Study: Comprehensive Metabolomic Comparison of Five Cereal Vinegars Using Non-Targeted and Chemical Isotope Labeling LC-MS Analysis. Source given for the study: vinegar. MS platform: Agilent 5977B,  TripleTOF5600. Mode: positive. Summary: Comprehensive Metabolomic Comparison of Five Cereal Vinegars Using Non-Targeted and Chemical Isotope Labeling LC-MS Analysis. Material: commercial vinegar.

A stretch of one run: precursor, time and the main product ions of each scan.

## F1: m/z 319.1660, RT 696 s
m/e, RelativeIntensity
70.064, 2
86.093, 2
87.047, 2
115.057, 2
119.061, 14
131.057, 5
144.073, 3
187.084, 6
189.110, 1
205.097, 24
233.125, 5
301.079, 2
301.174, 2
319.165, 100

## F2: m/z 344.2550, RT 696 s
m/e, RelativeIntensity
55.057, 13
72.083, 70
86.098, 77
132.104, 4
185.164, 100
206.113, 3
213.161, 33
245.185, 27
327.074, 7

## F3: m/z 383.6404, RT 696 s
m/e, RelativeIntensity
70.069, 40
120.080, 100
121.990, 23
151.019, 29
188.045, 37
247.041, 51
252.065, 23
263.142, 34
264.068, 26
321.074, 27
330.065, 27
330.083, 32
348.097, 28
376.081, 23

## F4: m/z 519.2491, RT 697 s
m/e, RelativeIntensity
70.067, 29
120.078, 17
147.067, 20
213.119, 21
249.000, 23
263.133, 20
279.132, 97
295.129, 67
326.971, 17
373.158, 20
475.152, 23
501.209, 33
519.245, 100
519.256, 26

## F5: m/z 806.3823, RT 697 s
m/e, RelativeIntensity
198.124, 6
209.091, 5
226.117, 52
262.155, 17
328.166, 5
373.185, 29
425.218, 5
434.208, 17
451.235, 34
470.244, 26
553.293, 6
581.269, 100
598.307, 12
806.382, 86

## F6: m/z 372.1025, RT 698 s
m/e, RelativeIntensity
73.049, 46
74.048, 15
179.963, 13
223.938, 15
250.969, 14
251.967, 51
266.014, 13
266.991, 16
267.009, 19
267.998, 100
282.045, 17
356.056, 17
356.068, 29
372.101, 23

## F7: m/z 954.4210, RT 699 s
m/e, RelativeIntensity
217.133, 9
244.128, 14
245.116, 8
338.136, 8
355.162, 7
466.189, 19
467.173, 8
488.244, 9
489.236, 10
682.333, 12
683.303, 14
710.318, 39
711.303, 34
954.431, 100

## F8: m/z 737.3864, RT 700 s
m/e, RelativeIntensity
136.080, 3
263.143, 7
279.134, 22
376.186, 100
459.253, 3
475.257, 9
737.385, 58

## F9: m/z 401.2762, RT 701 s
m/e, RelativeIntensity
70.068, 21
72.082, 27
86.097, 100
143.115, 35
158.094, 13
167.065, 24
171.113, 16
185.168, 81
189.129, 12
213.162, 15
244.100, 20
245.099, 27
288.188, 12
338.116, 13

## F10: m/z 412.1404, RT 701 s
m/e, RelativeIntensity
151.043, 10
186.095, 7
216.100, 19
217.084, 8
226.082, 7
236.118, 8
243.088, 24
244.096, 100
268.095, 10
307.052, 10
325.063, 6
350.134, 8
394.129, 44
394.155, 6

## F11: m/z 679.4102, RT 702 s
m/e, RelativeIntensity
73.066, 16
147.100, 86
149.078, 29
203.128, 15
324.159, 23
324.180, 27
353.175, 12
367.233, 36
471.220, 17
493.207, 11
587.362, 11
587.381, 11
661.261, 49
679.415, 100

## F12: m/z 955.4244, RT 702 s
m/e, RelativeIntensity
245.114, 10
258.107, 6
466.193, 14
467.202, 12
489.233, 11
490.247, 12
563.252, 8
564.256, 5
682.316, 6
683.320, 16
710.300, 7
710.337, 12
711.317, 56
955.432, 100

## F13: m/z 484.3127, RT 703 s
m/e, RelativeIntensity
70.069, 21
86.098, 25
157.131, 19
185.132, 17
187.108, 100
199.147, 4
214.124, 9
215.144, 11
236.087, 5
238.120, 6
255.100, 7
298.205, 5
300.196, 4
322.124, 4

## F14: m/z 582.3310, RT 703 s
m/e, RelativeIntensity
70.066, 26
86.098, 28
120.078, 21
147.077, 30
199.181, 28
200.187, 26
226.118, 100
227.120, 65
374.184, 48
407.256, 23
408.265, 72
435.254, 29
436.265, 70
564.265, 26

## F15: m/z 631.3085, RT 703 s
m/e, RelativeIntensity
70.067, 10
86.097, 4
240.093, 3
279.136, 100
353.183, 4

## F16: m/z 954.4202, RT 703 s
m/e, RelativeIntensity
217.135, 9
227.107, 5
245.115, 21
258.109, 5
466.189, 21
471.217, 18
484.219, 7
489.231, 11
563.239, 13
682.323, 16
710.265, 7
710.314, 63
715.327, 7
954.427, 100

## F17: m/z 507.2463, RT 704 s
m/e, RelativeIntensity
70.067, 11
72.084, 6
217.120, 12
231.139, 12
263.138, 100
264.174, 9
264.190, 5
266.142, 8
292.180, 7
294.190, 13
423.265, 26
435.268, 10
453.285, 7
489.264, 9

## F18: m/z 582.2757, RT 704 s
m/e, RelativeIntensity
70.069, 20
86.099, 21
120.084, 21
181.099, 15
209.097, 17
226.116, 100
227.123, 59
373.192, 20
374.188, 65
374.206, 15
407.261, 30
408.270, 53
435.249, 15
436.254, 28

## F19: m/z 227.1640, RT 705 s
m/e, RelativeIntensity
115.055, 12
127.056, 4
128.050, 4
140.049, 16
154.065, 14
167.065, 10
168.069, 21
169.076, 6
181.077, 19
182.085, 11
193.074, 14
206.081, 3
207.090, 6
209.108, 100

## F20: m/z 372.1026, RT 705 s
m/e, RelativeIntensity
72.085, 15
73.049, 31
74.049, 22
84.082, 16
206.122, 17
222.936, 15
249.985, 22
250.964, 42
251.966, 88
266.996, 59
267.999, 100
282.048, 17
282.063, 23
356.068, 45

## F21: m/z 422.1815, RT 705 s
m/e, RelativeIntensity
157.064, 10
159.080, 8
173.059, 13
185.061, 13
187.077, 6
203.071, 9
204.075, 14
217.086, 7
231.062, 8
233.082, 9
235.059, 8
263.091, 100
376.142, 7
422.186, 7

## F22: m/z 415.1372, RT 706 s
m/e, RelativeIntensity
69.069, 2
70.064, 2
72.079, 5
137.060, 7
181.075, 8
181.102, 4
218.053, 11
231.168, 3
268.127, 5
319.161, 5
325.135, 8
327.118, 7
397.117, 7
415.138, 100

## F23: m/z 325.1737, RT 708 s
m/e, RelativeIntensity
134.097, 2
140.074, 3
143.008, 2
147.093, 2
154.079, 2
169.076, 3
180.106, 2
205.055, 2
212.087, 17
226.105, 43
231.001, 1
233.087, 2
263.142, 3
325.169, 100

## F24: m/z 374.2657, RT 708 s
m/e, RelativeIntensity
70.067, 59
84.046, 17
86.098, 40
116.072, 100
120.082, 84
132.100, 10
148.098, 17
167.081, 26
186.089, 32
199.185, 24
231.111, 74
269.006, 8
356.245, 12
358.064, 10

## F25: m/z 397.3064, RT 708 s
m/e, RelativeIntensity
72.079, 4
167.059, 15
185.105, 7
218.090, 3
219.094, 17
247.086, 100
265.082, 4
265.096, 32
325.158, 5
344.263, 3
361.283, 6
362.258, 8
379.292, 15
397.312, 14

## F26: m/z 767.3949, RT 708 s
m/e, RelativeIntensity
292.132, 5
295.125, 23
322.138, 7
340.157, 5
392.182, 96
405.215, 7
435.226, 9
683.334, 5
695.350, 5
713.328, 9
713.354, 7
749.329, 5
749.376, 13
767.389, 100

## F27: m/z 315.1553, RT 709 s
m/e, RelativeIntensity
70.066, 30
82.069, 39
84.045, 67
86.098, 92
95.054, 19
128.071, 67
128.092, 22
155.077, 53
188.091, 33
195.088, 60
197.131, 100
211.078, 21
213.091, 28
255.102, 30

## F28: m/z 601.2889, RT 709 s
m/e, RelativeIntensity
70.065, 33
217.135, 77
227.097, 32
245.125, 94
264.137, 41
337.148, 37
338.156, 29
343.165, 49
360.190, 47
361.195, 68
362.198, 100
457.241, 40
486.230, 37
486.264, 87

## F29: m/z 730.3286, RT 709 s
m/e, RelativeIntensity
70.068, 7
227.103, 8
245.113, 15
263.136, 25
264.138, 14
265.150, 11
360.188, 67
361.195, 69
362.195, 39
369.146, 8
468.199, 10
472.216, 11
712.343, 10
730.328, 100

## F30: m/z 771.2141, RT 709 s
m/e, RelativeIntensity
207.065, 70
325.057, 19
367.086, 18
561.132, 19
651.171, 20
681.171, 43
705.174, 62
735.179, 29
735.212, 18
753.212, 100
753.305, 29
754.323, 38
754.440, 78
771.212, 55

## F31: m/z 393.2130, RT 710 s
m/e, RelativeIntensity
70.066, 16
86.097, 100
120.080, 31
180.078, 13
187.110, 12
201.089, 12
228.134, 20
234.127, 23
243.135, 36
279.152, 15
310.085, 12
311.163, 15
334.069, 36
375.200, 17

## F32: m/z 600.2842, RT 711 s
m/e, RelativeIntensity
70.067, 16
217.132, 29
218.137, 19
245.129, 13
263.137, 27
264.144, 24
337.152, 11
338.154, 10
360.191, 53
361.196, 100
457.228, 18
485.210, 17
485.236, 8
600.278, 21

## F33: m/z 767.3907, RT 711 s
m/e, RelativeIntensity
279.132, 20
294.145, 9
295.130, 26
358.154, 7
376.184, 10
392.182, 100
405.212, 17
435.225, 17
678.311, 8
695.341, 18
713.350, 39
749.354, 15
749.402, 14
767.385, 100

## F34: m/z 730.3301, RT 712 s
m/e, RelativeIntensity
244.127, 10
245.113, 17
258.106, 7
263.139, 35
264.142, 27
265.146, 11
337.155, 9
360.192, 77
361.194, 74
362.197, 52
369.144, 9
467.197, 11
472.212, 11
730.333, 100

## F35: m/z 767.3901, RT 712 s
m/e, RelativeIntensity
279.125, 11
279.140, 10
292.124, 11
294.147, 8
295.128, 30
322.141, 17
392.181, 100
435.215, 14
435.233, 11
683.340, 23
695.351, 10
713.350, 47
749.362, 22
767.381, 85

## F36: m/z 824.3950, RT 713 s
m/e, RelativeIntensity
217.134, 14
240.096, 8
245.132, 9
257.123, 14
337.150, 22
354.185, 9
360.191, 17
456.224, 7
465.204, 58
562.242, 8
562.266, 14
664.316, 8
681.333, 29
709.332, 100

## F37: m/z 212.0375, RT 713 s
m/e, RelativeIntensity
94.998, 9
96.001, 34
122.006, 13
123.011, 20
138.000, 8
150.004, 8
151.008, 42
153.992, 7
167.000, 16
168.013, 18
178.999, 100
196.006, 64
197.010, 39
212.034, 55

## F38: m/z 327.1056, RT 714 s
m/e, RelativeIntensity
70.068, 68
98.984, 85
120.080, 56
154.988, 56
166.078, 24
214.117, 34
215.023, 33
221.005, 54
221.040, 32
238.031, 38
239.045, 33
266.023, 100
294.021, 77
309.129, 25

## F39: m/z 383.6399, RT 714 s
m/e, RelativeIntensity
70.068, 28
84.046, 19
103.053, 19
120.080, 100
121.988, 17
139.997, 21
223.036, 18
251.034, 35
261.017, 16
279.032, 42
310.111, 22
362.097, 23
375.092, 21
379.116, 21

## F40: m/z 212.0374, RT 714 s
m/e, RelativeIntensity
69.988, 12
94.997, 9
96.002, 34
122.006, 13
123.012, 26
149.999, 20
151.005, 31
151.015, 11
166.998, 13
168.010, 17
179.000, 100
181.993, 13
196.004, 62
197.010, 29

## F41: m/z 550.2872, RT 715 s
m/e, RelativeIntensity
70.068, 20
72.083, 6
161.094, 4
171.076, 5
189.088, 4
263.140, 100
270.147, 9
362.210, 8
550.287, 15

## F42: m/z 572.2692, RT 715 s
m/e, RelativeIntensity
237.114, 3
238.113, 3
284.125, 4
285.127, 3
328.147, 6
351.159, 2
381.171, 13
384.185, 2
425.198, 15
510.228, 2
528.240, 11
554.240, 3
554.276, 3
572.270, 100

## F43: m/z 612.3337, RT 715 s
m/e, RelativeIntensity
84.046, 10
101.073, 13
171.091, 13
240.098, 38
280.125, 13
284.177, 8
351.128, 22
368.158, 100
440.229, 48
453.242, 38
481.212, 9
481.241, 62
594.312, 9
612.335, 17

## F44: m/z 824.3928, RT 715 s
m/e, RelativeIntensity
217.133, 13
239.117, 8
240.097, 7
245.130, 12
257.126, 12
337.154, 24
354.175, 14
360.194, 13
465.209, 47
562.258, 26
664.307, 7
681.333, 32
709.335, 100
824.393, 83

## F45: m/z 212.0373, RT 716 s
m/e, RelativeIntensity
96.002, 26
123.013, 27
150.002, 20
151.007, 39
166.093, 16
166.123, 17
167.004, 14
168.007, 13
179.004, 100
193.990, 11
196.010, 56
196.092, 12
197.016, 50
212.038, 53

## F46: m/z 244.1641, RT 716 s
m/e, RelativeIntensity
55.936, 5
70.067, 100
103.052, 9
105.070, 5
112.085, 7
158.104, 12
170.095, 12
198.090, 16

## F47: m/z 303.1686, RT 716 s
m/e, RelativeIntensity
55.058, 29
70.068, 72
72.082, 100
86.099, 44
130.066, 24
136.075, 56
144.104, 23
165.053, 35
169.096, 22
185.164, 17
204.154, 22
214.112, 27
214.125, 24
285.224, 26

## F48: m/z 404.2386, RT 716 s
m/e, RelativeIntensity
72.082, 33
74.061, 28
86.098, 31
144.101, 100
146.085, 14
170.061, 15
187.148, 15
219.137, 31
227.140, 34
231.164, 23
233.147, 29
245.150, 21
255.138, 34
275.133, 29

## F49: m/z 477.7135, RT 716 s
m/e, RelativeIntensity
70.067, 40
120.080, 18
181.094, 27
191.080, 41
208.109, 18
209.095, 21
213.082, 17
217.129, 21
241.094, 17
245.095, 14
245.114, 100
258.097, 14
320.129, 16
337.152, 44

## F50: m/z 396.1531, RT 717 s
m/e, RelativeIntensity
70.072, 4
72.082, 6
118.084, 9
120.077, 4
121.068, 3
177.053, 5
185.073, 7
281.079, 11
299.093, 15
299.111, 4
308.098, 4
320.115, 4
350.173, 4
396.158, 100

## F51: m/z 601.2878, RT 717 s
m/e, RelativeIntensity
70.067, 14
217.138, 3
241.100, 3
244.129, 11
263.139, 21
264.143, 35
265.143, 23
337.153, 4
338.158, 3
339.147, 3
360.190, 52
361.198, 46
362.198, 100
583.300, 5

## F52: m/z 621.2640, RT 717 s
m/e, RelativeIntensity
234.084, 4
235.104, 3
262.081, 3
280.092, 4
359.132, 2
377.146, 10
382.173, 7
474.196, 37
621.262, 100

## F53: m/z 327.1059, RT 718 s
m/e, RelativeIntensity
70.067, 43
98.984, 25
120.078, 31
154.988, 66
166.084, 19
171.088, 20
220.999, 52
221.033, 25
239.049, 21
249.003, 29
263.137, 30
266.023, 100
294.016, 77
314.187, 20

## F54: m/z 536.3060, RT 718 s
m/e, RelativeIntensity
72.083, 35
120.081, 31
177.099, 18
205.098, 53
213.120, 30
233.147, 25
265.019, 17
281.056, 32
304.166, 86
326.955, 16
389.249, 25
417.261, 29
503.114, 16
536.300, 100

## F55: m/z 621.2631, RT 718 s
m/e, RelativeIntensity
234.085, 4
235.104, 4
262.079, 4
280.089, 4
359.130, 2
377.143, 12
382.173, 7
474.196, 42
619.273, 2
621.264, 100

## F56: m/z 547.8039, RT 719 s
m/e, RelativeIntensity
86.098, 32
141.102, 25
156.075, 38
185.162, 100
213.158, 88
226.112, 36
267.205, 20
287.122, 20
295.138, 50
312.220, 72
356.674, 25
408.224, 22
426.239, 23
544.255, 37

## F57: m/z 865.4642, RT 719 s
m/e, RelativeIntensity
360.185, 14
376.222, 10
394.175, 12
395.175, 18
396.189, 11
480.268, 14
481.271, 10
507.260, 23
508.264, 50
509.255, 47
600.283, 10
620.340, 26
621.342, 64
622.344, 100

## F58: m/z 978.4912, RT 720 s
m/e, RelativeIntensity
221.127, 4
263.141, 10
337.156, 3
360.191, 100
380.221, 3
599.282, 73
978.480, 37

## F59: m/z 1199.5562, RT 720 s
m/e, RelativeIntensity
263.138, 7
337.149, 5
338.158, 3
360.192, 100
361.196, 63
362.196, 20
599.251, 6
599.286, 79
600.291, 100
601.287, 66
622.256, 5
637.212, 4
824.409, 12
1182.555, 4

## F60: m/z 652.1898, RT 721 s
m/e, RelativeIntensity
213.117, 15
269.034, 5
271.056, 5
368.113, 12
420.081, 4
422.112, 4
466.103, 4
496.144, 8
522.146, 12
550.138, 5
568.157, 66
606.229, 8
634.262, 6
652.199, 100

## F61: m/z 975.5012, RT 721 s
m/e, RelativeIntensity
263.138, 24
264.150, 13
310.116, 6
360.195, 20
361.198, 19
376.228, 100
377.228, 45
600.270, 11
600.298, 9
621.264, 6
763.366, 10
860.412, 5
958.519, 7
975.507, 64

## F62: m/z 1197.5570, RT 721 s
m/e, RelativeIntensity
263.142, 7
337.143, 3
360.191, 84
581.294, 3
599.282, 100
1180.547, 4
1197.543, 11

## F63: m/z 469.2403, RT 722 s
m/e, RelativeIntensity
120.080, 1
138.053, 1
191.085, 1
225.119, 11
313.037, 2
322.175, 33
469.239, 100

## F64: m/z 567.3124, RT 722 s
m/e, RelativeIntensity
70.067, 12
86.097, 4
129.064, 4
169.136, 3
215.140, 100
229.156, 32
240.100, 12
325.190, 5
328.216, 4
339.147, 5
339.168, 3
353.183, 9
549.294, 4
567.315, 12

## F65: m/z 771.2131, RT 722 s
m/e, RelativeIntensity
175.038, 22
207.065, 80
349.066, 17
369.119, 20
585.141, 12
651.160, 20
651.185, 18
681.154, 17
681.187, 39
705.179, 73
735.180, 36
753.184, 27
753.214, 35
771.221, 100

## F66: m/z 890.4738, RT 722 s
m/e, RelativeIntensity
244.129, 16
354.173, 33
355.177, 24
469.242, 28
470.238, 18
518.271, 13
569.297, 35
647.323, 35
647.372, 15
774.414, 21
775.404, 46
775.436, 43
872.444, 14
890.475, 100

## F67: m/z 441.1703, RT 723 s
m/e, RelativeIntensity
70.067, 19
72.079, 7
86.097, 15
145.034, 6
177.054, 23
185.162, 8
199.179, 19
215.139, 12
227.181, 24
229.155, 100
309.086, 11
326.241, 10
330.143, 14
395.170, 12

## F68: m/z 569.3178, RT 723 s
m/e, RelativeIntensity
70.069, 50
71.070, 16
120.081, 36
209.092, 19
213.112, 25
213.125, 100
214.126, 65
215.122, 15
215.140, 35
217.132, 40
246.133, 23
360.183, 14
361.196, 76
551.164, 16

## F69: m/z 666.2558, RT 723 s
m/e, RelativeIntensity
145.029, 23
169.135, 6
177.053, 95
195.061, 8
245.116, 10
309.096, 100
344.183, 5
405.125, 10
441.122, 20
458.272, 5
491.310, 7
519.288, 15
606.231, 5
648.289, 11

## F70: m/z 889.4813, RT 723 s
m/e, RelativeIntensity
226.117, 22
243.145, 6
337.150, 9
354.173, 48
393.254, 11
421.238, 12
452.208, 9
467.261, 6
469.233, 74
582.310, 7
646.335, 6
646.363, 6
774.413, 100
889.471, 88

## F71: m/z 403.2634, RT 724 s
m/e, RelativeIntensity
56.053, 5
72.085, 10
76.042, 8
86.098, 9
98.099, 12
99.101, 6
144.102, 100
145.104, 49
200.189, 6
243.160, 6
244.102, 22
244.177, 28
245.089, 13
295.120, 7

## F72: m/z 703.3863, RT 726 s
m/e, RelativeIntensity
229.156, 39
292.127, 29
294.144, 32
322.141, 36
358.173, 23
391.201, 47
403.201, 22
421.206, 90
619.357, 21
631.347, 26
649.329, 26
649.362, 100
685.353, 27
685.385, 39

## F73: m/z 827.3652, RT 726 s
m/e, RelativeIntensity
199.106, 7
227.101, 21
228.103, 10
245.112, 43
246.115, 10
374.167, 20
375.170, 13
454.208, 7
471.209, 19
472.214, 21
582.257, 35
583.257, 69
619.280, 17
827.368, 100

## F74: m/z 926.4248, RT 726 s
m/e, RelativeIntensity
217.130, 26
244.129, 41
245.119, 73
337.158, 29
425.214, 25
442.214, 30
442.241, 56
443.213, 100
599.285, 27
682.321, 93
687.325, 52
687.354, 60
864.309, 42
908.384, 43

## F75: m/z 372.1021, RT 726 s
m/e, RelativeIntensity
73.048, 26
74.051, 10
222.941, 25
223.933, 16
250.964, 30
251.964, 56
266.993, 20
267.007, 10
268.001, 100
282.042, 25
313.079, 17
328.122, 14
356.065, 58
356.086, 14

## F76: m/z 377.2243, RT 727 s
m/e, RelativeIntensity
70.067, 32
71.070, 15
87.102, 8
185.108, 6
186.121, 9
199.080, 20
227.063, 7
229.159, 7
255.103, 13
263.137, 46
264.144, 100
287.133, 21
332.120, 14
377.222, 38

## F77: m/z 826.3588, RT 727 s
m/e, RelativeIntensity
199.108, 7
227.102, 36
245.115, 51
346.176, 8
374.173, 32
425.221, 9
453.187, 8
453.205, 11
471.210, 34
554.261, 12
582.261, 76
618.283, 15
711.327, 6
826.367, 100

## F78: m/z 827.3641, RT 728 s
m/e, RelativeIntensity
227.103, 15
228.106, 7
245.112, 35
374.169, 7
375.179, 11
453.207, 9
454.209, 11
471.223, 7
472.210, 20
555.279, 9
582.258, 12
583.227, 11
583.258, 40
827.361, 100

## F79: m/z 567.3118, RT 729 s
m/e, RelativeIntensity
70.067, 14
72.081, 4
129.064, 3
212.103, 3
229.154, 100
240.097, 12
311.172, 4
328.219, 4
339.171, 8
436.207, 3
549.259, 4

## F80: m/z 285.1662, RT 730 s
m/e, RelativeIntensity
151.037, 26
157.081, 40
167.065, 55
168.087, 21
169.070, 21
198.063, 22
206.073, 23
210.089, 31
213.101, 54
223.086, 40
253.076, 34
267.128, 26
267.148, 100
285.166, 62

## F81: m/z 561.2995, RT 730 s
m/e, RelativeIntensity
70.067, 43
188.091, 39
213.123, 57
229.155, 100
233.119, 31
245.116, 46
276.115, 30
279.133, 34
286.107, 31
287.166, 35
300.191, 59
317.177, 32
374.196, 49
418.250, 28

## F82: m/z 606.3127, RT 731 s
m/e, RelativeIntensity
70.067, 13
86.095, 5
187.109, 8
215.106, 8
263.126, 3
279.133, 100
392.200, 4
392.229, 8
425.242, 9
588.277, 4
588.310, 6
606.304, 29

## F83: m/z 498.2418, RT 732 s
m/e, RelativeIntensity
86.099, 16
144.101, 13
198.097, 24
221.124, 27
255.116, 12
267.135, 24
287.097, 15
295.102, 31
303.152, 13
414.156, 19
414.199, 100
426.216, 30
444.228, 50
498.244, 18

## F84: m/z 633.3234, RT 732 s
m/e, RelativeIntensity
120.081, 37
165.098, 17
183.151, 13
245.112, 100
259.103, 13
276.133, 65
279.133, 44
323.165, 17
351.157, 15
358.195, 23
389.217, 48
549.330, 18
561.286, 14
633.315, 67

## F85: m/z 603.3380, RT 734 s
m/e, RelativeIntensity
70.068, 4
120.080, 3
147.074, 4
148.078, 3
244.126, 12
245.131, 14
246.133, 8
263.145, 6
264.139, 8
391.196, 3
392.189, 6
393.201, 3
472.221, 4
603.332, 100

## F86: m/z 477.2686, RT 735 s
m/e, RelativeIntensity
70.068, 28
86.094, 7
116.073, 5
125.109, 12
142.122, 8
152.107, 7
178.091, 8
192.099, 12
263.139, 100
304.135, 6
331.091, 6
349.152, 6
423.277, 13
477.271, 18

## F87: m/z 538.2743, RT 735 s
m/e, RelativeIntensity
70.068, 10
86.095, 11
164.110, 11
213.119, 34
230.141, 43
261.163, 25
263.140, 28
283.049, 10
309.189, 10
417.038, 13
454.230, 88
484.251, 23
502.260, 100
520.253, 49

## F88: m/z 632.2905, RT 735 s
m/e, RelativeIntensity
70.067, 11
86.098, 4
230.144, 4
233.125, 4
242.151, 5
244.134, 12
279.132, 100
320.168, 11
350.161, 6
445.247, 4
510.167, 6
548.327, 4
578.332, 4
614.302, 6

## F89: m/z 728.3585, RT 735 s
m/e, RelativeIntensity
70.068, 5
130.049, 3
147.077, 11
227.098, 8
233.128, 13
239.135, 4
244.129, 100
322.174, 9
407.195, 5
457.247, 5
485.240, 4
504.245, 40
613.269, 3
728.355, 40

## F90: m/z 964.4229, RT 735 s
m/e, RelativeIntensity
396.151, 4
493.202, 70
494.206, 100
964.422, 29

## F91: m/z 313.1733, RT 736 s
m/e, RelativeIntensity
84.042, 10
84.050, 9
108.080, 13
120.082, 7
126.089, 45
128.063, 8
139.054, 8
154.085, 100
223.076, 19
226.070, 8
226.093, 15
267.164, 34
295.156, 22
313.177, 27
